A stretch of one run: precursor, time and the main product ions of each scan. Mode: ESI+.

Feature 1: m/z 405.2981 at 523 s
• 103.9324	46
• 107.0830	40
• 121.0644	53
• 122.0082	55
• 122.0701	44
• 123.1350	38
• 125.0016	41
• 140.9819	48
• 151.9355	40
• 158.1029	53
• 166.0616	55
• 168.0193	40
• 175.1483	41
• 179.0343	51
• 182.0806	40
• 182.1034	39
• 184.0694	100
• 185.0824	47
• 197.1030	35
• 248.0271	37
• 262.2533	40
• 263.3268	35
• 264.2716	66
• 264.3212	41
• 265.2787	34
• 291.1503	29
• 339.3080	57
• 361.1913	35
• 364.2920	43
• 385.3283	58
• 403.3240	92
• 403.3600	37

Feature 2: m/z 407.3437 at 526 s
• 80.0510	7
• 103.0507	8
• 123.0953	8
• 124.9972	6
• 127.1129	9
• 140.9913	8
• 145.0157	7
• 157.9830	8
• 162.0363	6
• 166.0052	8
• 166.0616	8
• 181.0725	8
• 182.0840	23
• 183.0838	8
• 184.0745	34
• 184.1020	14
• 195.0876	7
• 206.0776	7
• 237.1113	10
• 241.1752	6
• 242.7552	7
• 264.2703	27
• 265.2706	7
• 273.2538	4
• 309.1389	5
• 318.2468	8
• 319.9512	6
• 320.2073	7
• 349.3444	6
• 367.2040	6
• 376.7578	10
• 404.8745	7
• 404.9024	9
• 405.3466	6
• 405.4026	4
• 407.3401	100

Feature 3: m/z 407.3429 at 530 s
• 107.0481	8
• 111.1173	10
• 124.9998	10
• 139.0720	9
• 152.9149	7
• 154.0330	6
• 175.1380	8
• 176.9209	5
• 178.1206	8
• 182.0551	9
• 182.0817	10
• 184.0714	28
• 187.1463	6
• 194.1893	9
• 195.0906	7
• 196.2195	9
• 237.1361	8
• 250.1805	5
• 251.1867	5
• 264.2706	14
• 265.1657	5
• 294.1909	4
• 312.9185	6
• 314.1398	4
• 317.8182	7
• 351.1826	6
• 353.3353	9
• 354.3936	7
• 357.6793	5
• 358.3789	6
• 368.3709	5
• 389.2259	6
• 393.2876	6
• 405.0989	7
• 405.2590	8
• 407.3427	100

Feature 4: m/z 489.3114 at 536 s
• 120.9675	9
• 125.0972	10
• 137.1353	8
• 168.9922	12
• 183.0597	11
• 192.0731	10
• 192.1420	11
• 195.9605	10
• 221.1452	12
• 234.0421	12
• 236.1635	9
• 241.1135	11
• 243.2945	11
• 249.0080	10
• 267.0230	100
• 269.0151	9
• 307.1023	16
• 310.2235	10
• 311.2716	10
• 315.2257	12
• 323.0854	85
• 324.0882	12
• 363.1741	15
• 379.1488	51
• 380.1495	12
• 381.1422	9
• 389.6807	8
• 390.2577	10
• 407.3181	9
• 415.1950	9
• 447.2045	9
• 447.3517	8
• 451.3294	9
• 467.4723	12
• 487.3638	11
• 489.3113	82

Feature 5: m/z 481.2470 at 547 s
• 93.0717	9
• 95.9726	9
• 102.0946	8
• 105.0726	11
• 149.1310	7
• 152.1490	10
• 161.0941	7
• 193.8875	6
• 198.0925	6
• 226.0738	6
• 227.1061	7
• 228.2294	6
• 237.0260	6
• 249.1745	9
• 254.0841	9
• 285.8767	8
• 293.0805	6
• 301.0633	6
• 326.2841	9
• 333.2356	10
• 341.3107	8
• 342.9653	8
• 351.2572	6
• 376.9359	7
• 420.3106	10
• 425.1839	12
• 426.1996	5
• 441.3036	5
• 443.7981	6
• 465.3343	8
• 477.3754	5
• 477.9663	6
• 478.2227	5
• 479.3275	7
• 479.3929	7
• 481.2483	100

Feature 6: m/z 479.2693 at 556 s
• 109.1064	12
• 135.1106	17
• 155.1426	10
• 172.1230	15
• 184.8878	11
• 202.1105	9
• 211.2058	13
• 218.1197	10
• 241.1290	10
• 247.0482	13
• 251.0448	20
• 253.0456	9
• 262.0414	12
• 262.2570	10
• 280.1581	16
• 286.1521	10
• 291.0836	9
• 299.2653	9
• 307.1048	9
• 310.0064	10
• 313.2805	12
• 323.9246	15
• 337.1512	12
• 339.1544	13
• 347.1707	12
• 350.4117	10
• 403.2300	11
• 404.1909	13
• 408.3187	9
• 411.3439	13
• 425.2066	10
• 437.2973	11
• 441.3012	12
• 459.3121	12
• 461.3807	12
• 479.2669	100

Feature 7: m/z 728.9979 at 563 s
• 86.0944	9
• 95.1097	14
• 98.0931	9
• 117.0905	16
• 133.0595	9
• 133.0847	9
• 135.0989	10
• 166.1255	8
• 175.1287	11
• 184.0726	100
• 185.0732	19
• 186.1213	10
• 199.0921	9
• 215.1421	13
• 233.1770	9
• 244.1716	9
• 308.2916	15
• 339.2822	11
• 418.3030	9
• 429.3192	9
• 467.4073	9
• 500.8175	10
• 538.4992	9
• 545.3850	9
• 564.3983	8
• 589.5314	16
• 590.5466	10
• 591.5307	34
• 592.5436	14
• 631.5783	14
• 685.4349	12
• 713.5891	10
• 714.6090	9
• 727.4357	13

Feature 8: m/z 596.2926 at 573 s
• 87.0439	16
• 93.0696	12
• 101.0646	11
• 166.7950	11
• 177.1110	14
• 215.0770	12
• 222.1542	10
• 238.1071	13
• 242.2815	13
• 276.9960	10
• 283.2607	11
• 309.3241	10
• 310.3120	32
• 311.2927	20
• 327.3309	27
• 328.3377	11
• 329.2446	10
• 338.3346	13
• 340.3486	10
• 341.2660	10
• 369.3516	11
• 396.3402	10
• 404.2106	11
• 422.2356	11
• 433.1293	10
• 469.4080	11
• 493.3499	10
• 497.2813	21
• 559.3679	10
• 576.4161	12
• 577.3997	12
• 579.4124	10
• 593.3279	10
• 593.5496	15
• 594.4104	17
• 596.2914	100

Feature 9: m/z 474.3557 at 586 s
• 79.0863	13
• 107.0829	14
• 113.9533	18
• 136.0594	14
• 147.0503	19
• 168.0088	13
• 194.9931	14
• 195.1125	22
• 198.0808	19
• 214.1392	16
• 215.0623	14
• 231.8392	16
• 232.1632	13
• 249.0677	34
• 250.0691	14
• 250.1036	14
• 251.0413	17
• 268.1743	13
• 279.0708	13
• 279.1139	15
• 305.1281	36
• 306.1250	18
• 338.3088	13
• 361.1901	100
• 362.1982	16
• 362.2279	37
• 376.3833	14
• 387.2863	15
• 412.1138	15
• 413.2687	17
• 417.2750	15
• 435.3494	15
• 471.3271	39
• 471.4255	13
• 472.3250	14
• 474.3495	62

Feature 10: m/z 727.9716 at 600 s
• 87.0421	73
• 87.0599	20
• 101.0946	23
• 123.1218	17
• 127.1017	19
• 133.0810	24
• 145.0862	29
• 157.1225	17
• 159.1444	18
• 175.1377	30
• 177.1137	17
• 184.0727	100
• 200.1199	53
• 201.1242	18
• 203.1290	35
• 214.1364	21
• 229.1478	21
• 230.1553	28
• 244.2161	19
• 255.1494	19
• 258.1566	32
• 259.1659	24
• 261.1714	42
• 297.2944	17
• 313.1888	19
• 319.2084	35
• 359.2143	19
• 432.2940	18
• 461.2821	17
• 539.4824	17
• 575.3952	20
• 589.5223	22
• 590.5519	32
• 591.5200	19
• 725.4946	29
• 727.9694	67

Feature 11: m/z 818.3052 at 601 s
• 86.0446	5
• 86.0925	7
• 94.0638	6
• 94.9702	6
• 178.1125	6
• 184.0739	100
• 185.0765	13
• 201.0971	5
• 265.2754	5
• 267.0363	7
• 273.1913	5
• 280.1579	5
• 283.9972	6
• 288.1866	5
• 300.0290	5
• 345.2140	5
• 363.1751	6
• 423.3556	5
• 551.5115	5
• 577.5328	4
• 581.0787	5
• 627.3525	5
• 634.5125	6
• 638.5845	5
• 648.5038	6
• 676.5823	6
• 707.4589	5
• 730.4893	5
• 756.5804	5
• 757.5576	5
• 757.7360	5
• 764.5113	4
• 787.0702	7
• 814.6542	5
• 816.4672	6
• 818.3049	34

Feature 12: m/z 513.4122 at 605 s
• 97.0641	13
• 192.7843	18
• 214.0723	11
• 229.1654	13
• 254.2579	9
• 257.2709	10
• 257.7597	9
• 278.2413	11
• 283.2732	13
• 284.2652	11
• 285.2816	12
• 289.0916	9
• 291.1909	12
• 295.0604	10
• 311.2885	13
• 336.8053	11
• 349.8757	11
• 350.8878	12
• 357.8215	12
• 384.3814	10
• 393.0662	10
• 393.1884	13
• 401.2245	10
• 402.2187	12
• 403.1880	14
• 406.7563	10
• 427.2869	10
• 433.2161	13
• 450.2865	13
• 457.2859	24
• 458.2883	15
• 469.3229	19
• 470.1403	10
• 498.2052	14
• 511.3881	12
• 513.4124	100

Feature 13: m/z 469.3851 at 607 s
• 105.0715	7
• 106.0466	6
• 110.1031	6
• 111.0626	6
• 145.0851	6
• 150.0643	5
• 191.0467	8
• 204.1019	6
• 213.1601	6
• 228.2275	9
• 255.2510	5
• 261.2469	8
• 280.3308	6
• 287.1717	6
• 288.1966	5
• 290.2216	5
• 301.1490	6
• 304.2096	6
• 312.2994	6
• 317.1235	5
• 383.3144	7
• 384.3401	6
• 392.7550	5
• 414.3486	5
• 426.2973	6
• 428.2943	5
• 440.3013	7
• 440.3451	8
• 441.3075	7
• 453.3584	7
• 454.3154	6
• 465.7286	5
• 466.3165	6
• 466.3895	7
• 466.4367	5
• 469.3871	100

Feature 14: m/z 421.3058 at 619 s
• 97.1013	9
• 129.0092	10
• 137.0933	11
• 149.0200	16
• 151.0278	10
• 156.0997	12
• 167.0852	8
• 195.1125	10
• 223.0558	8
• 224.0961	11
• 228.1134	9
• 233.0425	9
• 235.0832	9
• 238.0839	9
• 239.0866	9
• 239.1081	8
• 250.0482	8
• 251.0812	100
• 252.0843	17
• 253.0885	10
• 253.2700	9
• 257.1761	8
• 257.9736	8
• 291.1434	10
• 294.1836	10
• 295.1561	9
• 304.1334	8
• 305.1603	8
• 308.1543	10
• 309.1577	12
• 350.1953	9
• 350.3221	8
• 378.3683	9
• 379.1885	8
• 407.2978	15
• 421.3064	32

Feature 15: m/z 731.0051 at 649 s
• 99.0800	11
• 101.0946	15
• 114.9807	12
• 117.0920	11
• 140.9724	12
• 157.1192	11
• 163.0957	11
• 177.1137	14
• 184.0733	100
• 184.1181	12
• 186.1168	14
• 206.1396	10
• 215.1645	10
• 216.1687	9
• 216.2418	10
• 229.1444	17
• 282.1378	10
• 295.1972	14
• 313.2771	11
• 327.2311	10
• 330.1000	10
• 353.2228	10
• 444.1828	10
• 457.2098	12
• 496.3570	11
• 526.6048	10
• 557.5125	10
• 573.4849	10
• 589.5122	9
• 591.5518	12
• 592.5234	12
• 659.3617	12
• 687.4305	10
• 727.4571	11
• 727.5107	15
• 728.9859	11

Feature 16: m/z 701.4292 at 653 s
• 115.0703	8
• 119.0902	9
• 145.0876	7
• 166.0975	6
• 168.0348	8
• 184.1641	7
• 254.3089	8
• 261.2536	6
• 264.2687	42
• 265.2722	14
• 351.7448	7
• 417.2471	7
• 441.2177	9
• 474.2704	7
• 475.2882	7
• 490.4934	6
• 493.1782	7
• 496.2643	8
• 501.0183	6
• 502.5067	12
• 507.4907	7
• 512.1766	6
• 520.5155	18
• 522.5231	7
• 529.4188	7
• 561.4719	8
• 588.6555	8
• 590.3061	7
• 605.5477	16
• 662.4831	7
• 670.4799	8
• 682.5565	6
• 698.1110	7
• 698.4591	13
• 698.9620	8
• 701.4300	100

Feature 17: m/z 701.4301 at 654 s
• 81.0287	11
• 117.0964	8
• 120.0902	10
• 123.0733	9
• 179.1008	7
• 215.1646	16
• 233.2369	9
• 251.1267	10
• 252.2718	9
• 253.2765	7
• 264.2701	35
• 265.2744	9
• 270.2065	8
• 280.2645	8
• 282.2778	11
• 291.2149	8
• 319.2086	9
• 336.3596	7
• 423.3436	7
• 432.8856	8
• 452.3308	8
• 502.5080	7
• 502.5945	10
• 520.5117	16
• 521.5107	8
• 553.3917	9
• 581.3618	8
• 591.3545	9
• 603.5108	9
• 605.5629	11
• 612.6970	7
• 680.4454	8
• 682.5679	12
• 684.5740	9
• 698.4553	13
• 701.4308	100

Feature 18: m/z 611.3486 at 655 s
• 169.1628	10
• 179.1035	13
• 184.8905	8
• 222.1188	8
• 245.1367	11
• 263.2012	15
• 281.2871	8
• 282.2781	8
• 283.2643	11
• 313.1820	100
• 313.2743	9
• 314.1829	16
• 315.1805	10
• 316.2076	10
• 328.2248	8
• 384.9939	8
• 437.2266	10
• 452.2209	9
• 455.2399	8
• 474.4131	7
• 476.9972	9
• 489.2702	9
• 496.2731	11
• 502.3004	8
• 507.6205	9
• 525.0279	7
• 552.9974	11
• 553.3959	32
• 554.3910	27
• 555.3894	8
• 556.4197	7
• 572.4574	7
• 608.4629	8
• 609.3415	21
• 609.4177	8
• 609.5568	7

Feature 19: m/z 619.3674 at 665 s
• 124.9349	14
• 140.9605	13
• 143.0807	14
• 153.0474	18
• 180.1023	16
• 242.2908	13
• 264.2666	29
• 266.2734	15
• 289.9405	36
• 291.8187	17
• 292.9254	17
• 310.9920	16
• 314.1815	24
• 333.9529	29
• 336.9412	15
• 352.2184	15
• 353.9608	14
• 393.9697	14
• 413.9864	22
• 415.9692	32
• 416.9608	15
• 431.3356	15
• 455.9859	25
• 456.1433	18
• 475.9944	23
• 476.9843	15
• 477.9850	25
• 540.0041	100
• 540.0714	17
• 558.0096	69
• 559.3583	15
• 559.5370	24
• 569.4882	15
• 573.3583	17
• 617.4802	13
• 619.3727	73

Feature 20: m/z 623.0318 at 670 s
• 119.0816	17
• 131.0289	16
• 167.0699	15
• 206.9718	16
• 245.9403	15
• 264.2723	32
• 265.2464	14
• 269.9423	20
• 270.0170	20
• 271.0076	19
• 284.9865	17
• 290.9334	16
• 311.2888	22
• 311.9468	15
• 334.9611	19
• 352.9437	19
• 353.9541	15
• 356.3832	14
• 391.9727	17
• 393.9693	48
• 413.9756	22
• 415.9689	25
• 455.9843	23
• 457.9774	22
• 475.9931	35
• 477.9889	41
• 496.0001	21
• 520.0011	22
• 539.4366	19
• 540.0073	83
• 580.4563	18
• 581.4816	17
• 608.4580	17
• 619.3695	19
• 620.3638	30
• 623.0327	100

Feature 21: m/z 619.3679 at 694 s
• 91.0518	25
• 125.9949	18
• 165.0207	26
• 167.1418	19
• 168.0013	26
• 189.9629	25
• 216.9792	17
• 247.2014	19
• 264.2751	39
• 269.9358	22
• 287.9438	21
• 291.9321	21
• 305.2926	23
• 311.7659	23
• 311.9420	17
• 331.9594	18
• 351.9573	29
• 352.9578	23
• 353.9519	31
• 413.9679	20
• 415.9750	17
• 427.2134	18
• 455.9785	30
• 477.9852	25
• 515.3079	19
• 533.1163	19
• 540.0067	91
• 558.0110	18
• 558.2875	17
• 559.0017	27
• 559.5125	30
• 575.3814	17
• 597.3541	18
• 616.6173	20
• 617.5581	20
• 619.3668	100

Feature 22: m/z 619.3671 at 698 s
• 179.1435	18
• 206.9720	17
• 226.9743	19
• 244.2538	22
• 248.0274	19
• 252.2717	32
• 264.2677	32
• 268.9958	19
• 289.9444	24
• 290.9282	21
• 330.0246	18
• 331.1921	18
• 336.9544	18
• 337.3632	19
• 349.9567	22
• 351.9706	21
• 353.9510	24
• 380.3163	24
• 413.9874	31
• 415.9839	21
• 428.2744	22
• 433.9868	17
• 447.0242	26
• 475.9861	21
• 477.9850	21
• 538.7078	19
• 540.0045	100
• 541.0170	28
• 558.0137	54
• 572.0584	18
• 573.3650	33
• 603.0182	22
• 617.3906	17
• 617.4612	20
• 617.5179	18
• 619.3658	94

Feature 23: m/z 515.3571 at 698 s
• 95.0846	11
• 97.1034	13
• 104.9709	16
• 108.0872	14
• 156.1744	9
• 158.9691	11
• 163.9704	9
• 177.0901	9
• 226.9533	11
• 228.1348	12
• 231.1320	13
• 247.2391	10
• 252.2685	14
• 256.2638	14
• 259.1375	10
• 262.2552	17
• 266.1474	12
• 269.2599	16
• 271.1715	9
• 284.2824	10
• 297.2606	8
• 344.9818	8
• 363.7880	13
• 366.2337	14
• 406.9014	9
• 408.7962	9
• 426.7824	8
• 466.0726	11
• 469.2881	11
• 470.3136	9
• 470.3481	8
• 500.3814	8
• 513.3493	9
• 513.4075	22
• 513.4733	8
• 515.3589	100

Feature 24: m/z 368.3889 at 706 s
• 83.0833	8
• 91.9188	5
• 97.0623	10
• 102.0892	6
• 103.0911	8
• 104.0562	8
• 107.0810	7
• 111.1151	8
• 116.1038	9
• 128.1078	8
• 130.0705	6
• 134.1096	6
• 139.1118	8
• 142.0437	10
• 158.1555	4
• 161.1318	8
• 176.0730	7
• 183.1801	10
• 184.0697	9
• 200.2018	11
• 204.1106	10
• 214.2181	6
• 228.2397	9
• 229.1987	5
• 229.2318	7
• 284.0377	6
• 309.1671	5
• 312.3314	11
• 320.0546	8
• 324.3227	8
• 325.3209	6
• 325.8631	5
• 349.3707	7
• 366.2183	6
• 366.8234	6
• 368.3904	100

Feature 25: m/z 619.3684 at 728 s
• 135.0828	29
• 158.9589	33
• 166.0923	27
• 204.9776	22
• 224.9809	24
• 226.9740	28
• 229.9214	22
• 242.2847	22
• 266.8968	25
• 270.9781	29
• 271.1581	25
• 274.9276	26
• 279.1507	27
• 298.8733	24
• 311.2852	26
• 332.0062	23
• 337.2825	29
• 339.0957	25
• 351.9561	27
• 367.1393	29
• 371.9687	32
• 372.0806	26
• 412.0375	26
• 413.9749	31
• 415.9730	45
• 436.4413	26
• 455.9852	42
• 475.9990	43
• 477.9833	35
• 490.4580	25
• 540.0087	61
• 558.0111	45
• 560.5065	24
• 616.4913	22
• 617.5016	26
• 619.3614	100

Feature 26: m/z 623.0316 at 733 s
• 107.9693	20
• 117.0898	22
• 158.9614	21
• 178.0064	20
• 185.9460	23
• 217.1431	24
• 264.2655	19
• 268.9824	19
• 274.9305	24
• 282.2813	32
• 290.8790	21
• 330.3348	28
• 330.9588	21
• 336.0205	21
• 353.9554	23
• 370.3456	21
• 393.9688	28
• 394.9762	20
• 395.9724	21
• 455.9847	21
• 456.0459	19
• 475.9975	19
• 477.9878	30
• 493.9948	20
• 515.2719	24
• 530.4710	21
• 540.0073	91
• 558.0165	34
• 585.3898	21
• 608.5312	19
• 619.3500	36
• 619.4314	33
• 619.6194	20
• 620.3700	30
• 621.3586	25
• 623.0284	100

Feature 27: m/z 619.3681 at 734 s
• 168.0038	25
• 221.0772	21
• 227.9844	22
• 232.1725	24
• 248.9170	21
• 258.1015	22
• 262.0799	33
• 264.2663	22
• 265.1622	25
• 277.2344	19
• 287.9505	18
• 292.9270	24
• 311.9509	25
• 317.9313	21
• 333.9432	20
• 359.4330	24
• 393.9804	22
• 415.9725	25
• 438.0916	21
• 455.9484	27
• 455.9835	18
• 457.2774	18
• 476.0021	42
• 477.0014	25
• 477.9933	41
• 532.8270	19
• 539.6350	17
• 540.0007	94
• 541.0212	17
• 554.4099	22
• 558.0110	30
• 559.3259	19
• 608.8404	18
• 610.3029	20
• 616.6987	18
• 619.3667	100

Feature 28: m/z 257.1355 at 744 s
• 69.9543	12
• 87.9916	7
• 93.0543	8
• 104.0439	22
• 118.0684	9
• 130.0613	9
• 131.0584	7
• 131.0766	7
• 141.9441	10
• 146.0594	59
• 146.8262	6
• 147.0673	45
• 148.0621	11
• 148.0887	9
• 156.0649	8
• 160.0761	8
• 161.0433	11
• 174.0489	10
• 175.0615	100
• 176.0649	12
• 177.1904	7
• 185.0768	9
• 186.0546	11
• 186.0842	8
• 188.0724	52
• 188.1344	7
• 189.0817	11
• 200.0694	11
• 200.1003	8
• 201.0688	12
• 202.0820	15
• 203.0921	8

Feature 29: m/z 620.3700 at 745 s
• 115.0679	28
• 125.9857	28
• 129.0046	46
• 188.0061	32
• 200.8122	38
• 229.0417	28
• 249.1518	29
• 270.9253	51
• 275.0372	42
• 288.9358	34
• 289.9380	75
• 292.9196	30
• 309.3202	33
• 311.9759	41
• 333.9520	29
• 394.0635	31
• 435.7556	28
• 439.1815	31
• 452.3553	41
• 455.9843	39
• 456.0622	49
• 470.3122	31
• 475.9995	72
• 477.9847	44
• 481.5437	30
• 540.0110	100
• 557.0424	31
• 558.0145	42
• 559.3624	32
• 561.4753	33
• 569.0180	31
• 580.7569	37
• 614.1874	40
• 618.4660	30
• 618.6046	40
• 620.3711	65

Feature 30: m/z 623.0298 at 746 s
• 86.9839	18
• 125.9926	23
• 143.1068	20
• 186.9572	24
• 208.9698	26
• 239.0897	22
• 242.0774	21
• 265.9363	19
• 285.9771	19
• 290.9298	21
• 297.2808	18
• 309.9524	22
• 328.0806	20
• 331.9737	21
• 393.9779	21
• 394.0207	21
• 413.9644	18
• 415.9703	19
• 416.9526	22
• 417.1372	22
• 427.4515	18
• 457.9971	22
• 467.1970	20
• 477.9821	89
• 520.0067	23
• 540.0132	100
• 558.0162	20
• 561.5045	19
• 568.3079	23
• 619.3726	30
• 619.5154	19
• 619.9807	23
• 620.3718	50
• 620.5400	20
• 621.4069	20
• 623.0337	37

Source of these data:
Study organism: Homo sapiens
Instrument: maXis
Study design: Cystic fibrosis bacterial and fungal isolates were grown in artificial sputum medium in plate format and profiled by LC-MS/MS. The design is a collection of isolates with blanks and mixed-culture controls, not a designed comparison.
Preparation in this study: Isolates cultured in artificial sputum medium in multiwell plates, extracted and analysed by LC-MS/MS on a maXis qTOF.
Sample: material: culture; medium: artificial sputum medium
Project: CF Strains ASM Media
Accession: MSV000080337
